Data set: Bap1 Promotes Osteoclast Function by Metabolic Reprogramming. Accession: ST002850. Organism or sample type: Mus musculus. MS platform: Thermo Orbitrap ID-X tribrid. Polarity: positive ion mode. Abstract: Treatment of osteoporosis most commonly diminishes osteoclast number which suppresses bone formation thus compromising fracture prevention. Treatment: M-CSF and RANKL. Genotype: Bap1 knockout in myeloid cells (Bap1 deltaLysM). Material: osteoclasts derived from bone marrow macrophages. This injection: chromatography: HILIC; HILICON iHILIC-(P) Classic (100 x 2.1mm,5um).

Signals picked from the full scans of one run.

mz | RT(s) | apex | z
121.065 | 197 | 6.6e3 | -
76.076 | 199 | 8.1e4 | -
401.287 | 199 | 4.7e4 | -
284.295 | 199 | 4.4e4 | -
151.087 | 199 | 3.4e4 | -
149.060 | 199 | 2.4e4 | -
102.046 | 199 | 2.3e4 | -
166.090 | 199 | 2.2e4 | -
121.101 | 199 | 1.9e4 | -
111.067 | 199 | 1.3e4 | -
119.073 | 199 | 1.3e4 | -
93.070 | 199 | 1.2e4 | -
200.128 | 199 | 1.0e4 | -
472.254 | 199 | 8.9e3 | -
659.337 | 199 | 8.4e3 | -
103.056 | 199 | 8.4e3 | -
98.060 | 199 | 6.4e3 | -
231.143 | 199 | 6.3e3 | -
183.113 | 199 | 6.0e3 | -
177.044 | 201 | 1.3e5 | -
237.087 | 201 | 2.0e4 | -
106.086 | 201 | 1.9e4 | -
160.097 | 201 | 1.0e4 | -
278.175 | 201 | 6.4e3 | -
131.048 | 201 | 6.0e3 | -
89.071 | 203 | 2.0e4 | -
95.085 | 203 | 1.1e4 | -
74.060 | 203 | 1.1e4 | -
383.218 | 203 | 1.0e4 | -
121.078 | 203 | 9.4e3 | -
135.066 | 203 | 7.6e3 | -
175.071 | 203 | 6.9e3 | -
134.096 | 203 | 5.4e3 | -
102.128 | 205 | 1.0e5 | -
326.378 | 205 | 6.6e4 | 1
228.098 | 205 | 6.4e4 | -
368.425 | 205 | 4.7e4 | -
388.394 | 205 | 1.7e4 | -
276.196 | 205 | 1.3e4 | -
472.555 | 205 | 1.1e4 | -
392.051 | 205 | 9.7e3 | -
99.075 | 205 | 9.7e3 | -
94.052 | 205 | 8.8e3 | -
271.167 | 205 | 8.6e3 | -
128.082 | 205 | 8.1e3 | -
129.077 | 205 | 6.3e3 | -
104.107 | 206 | 3.4e4 | -
109.101 | 206 | 1.2e4 | -
272.150 | 206 | 1.1e4 | -
95.024 | 206 | 1.1e4 | -
130.050 | 206 | 9.7e3 | -
126.091 | 206 | 6.1e3 | -
85.040 | 206 | 5.5e3 | -
91.029 | 208 | 1.1e5 | -
338.342 | 208 | 2.3e4 | -
714.028 | 208 | 1.1e4 | -
227.139 | 208 | 9.9e3 | -
288.005 | 208 | 9.5e3 | -
105.045 | 210 | 6.6e4 | -
130.086 | 210 | 1.8e4 | -
718.022 | 210 | 1.8e4 | -
134.071 | 210 | 1.7e4 | -
461.254 | 210 | 1.6e4 | -
730.167 | 210 | 1.5e4 | -
340.394 | 210 | 1.3e4 | -
159.113 | 210 | 1.2e4 | -
291.999 | 210 | 1.0e4 | -
188.070 | 210 | 1.0e4 | -
87.055 | 210 | 9.1e3 | -
383.158 | 210 | 9.0e3 | -
118.067 | 210 | 7.6e3 | -
254.139 | 210 | 6.7e3 | -
298.347 | 212 | 1.0e5 | 1
133.063 | 212 | 3.7e4 | -
605.063 | 212 | 3.1e4 | -
716.025 | 212 | 1.8e4 | -
173.128 | 212 | 9.1e3 | -
104.107 | 214 | 3.2e4 | -
120.079 | 214 | 2.5e4 | -
310.550 | 214 | 8.4e3 | -
312.363 | 216 | 1.4e5 | 1
368.352 | 216 | 3.1e4 | -
92.037 | 216 | 3.0e4 | -
165.102 | 216 | 9.8e3 | -
313.545 | 216 | 8.2e3 | -
108.068 | 217 | 1.6e4 | -
88.064 | 217 | 1.5e4 | -
118.124 | 217 | 7.2e3 | -
249.070 | 217 | 6.0e3 | -
119.083 | 219 | 6.8e4 | -
242.158 | 219 | 3.5e4 | -
118.076 | 219 | 1.4e4 | -
118.094 | 219 | 1.2e4 | -
118.074 | 219 | 1.2e4 | -
118.047 | 219 | 1.0e4 | -
79.007 | 219 | 7.9e3 | -
270.315 | 221 | 4.3e4 | -
342.337 | 221 | 3.7e4 | -
400.379 | 221 | 2.2e4 | -
176.139 | 221 | 1.9e4 | -
